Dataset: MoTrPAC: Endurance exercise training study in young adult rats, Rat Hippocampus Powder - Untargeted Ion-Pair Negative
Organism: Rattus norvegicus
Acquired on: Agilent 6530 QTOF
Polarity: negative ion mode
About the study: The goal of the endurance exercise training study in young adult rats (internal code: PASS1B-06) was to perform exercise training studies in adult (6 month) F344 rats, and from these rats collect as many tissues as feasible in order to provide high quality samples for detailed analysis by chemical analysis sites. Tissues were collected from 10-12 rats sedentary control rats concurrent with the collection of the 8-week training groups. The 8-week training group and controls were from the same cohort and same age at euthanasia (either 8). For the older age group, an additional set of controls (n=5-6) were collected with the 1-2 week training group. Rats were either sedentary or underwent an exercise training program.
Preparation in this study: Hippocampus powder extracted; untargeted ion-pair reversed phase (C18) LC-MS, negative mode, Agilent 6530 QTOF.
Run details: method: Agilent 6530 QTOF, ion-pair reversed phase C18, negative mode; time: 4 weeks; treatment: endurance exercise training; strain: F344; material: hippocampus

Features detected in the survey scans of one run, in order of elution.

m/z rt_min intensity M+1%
456.996 2.30 1.0e3 -
634.058 2.31 1.2e3 -
630.042 2.31 1.1e3 -
529.177 2.33 2.5e3 -
370.081 2.33 1.7e3 -
605.159 2.33 1.7e3 -
599.141 2.33 1.5e3 -
665.167 2.33 1.0e3 -
441.154 2.35 3.4e3 -
447.173 2.35 2.5e3 -
600.250 2.35 2.3e3 -
541.128 2.35 1.9e3 -
424.138 2.35 1.7e3 -
514.078 2.35 1.3e3 -
616.087 2.35 1.0e3 -
535.106 2.35 9.7e2 -
570.142 2.35 9.3e2 -
512.227 2.36 3.1e3 -
702.293 2.36 2.9e3 47
589.321 2.36 2.5e3 -
442.263 2.36 1.8e3 -
676.233 2.36 1.7e3 -
720.267 2.36 1.6e3 -
784.296 2.36 1.5e3 -
490.097 2.36 1.5e3 -
547.149 2.36 1.3e3 -
653.206 2.36 1.2e3 -
827.220 2.36 1.2e3 -
611.179 2.36 1.2e3 -
595.338 2.36 1.1e3 -
453.193 2.36 1.1e3 -
687.162 2.36 1.1e3 -
651.186 2.36 1.0e3 -
713.221 2.36 9.5e2 -
561.170 2.38 3.9e3 -
625.201 2.38 3.6e3 44
518.246 2.38 3.3e3 -
430.224 2.38 3.3e3 -
289.184 2.38 2.9e3 -
130.088 2.38 2.8e3 -
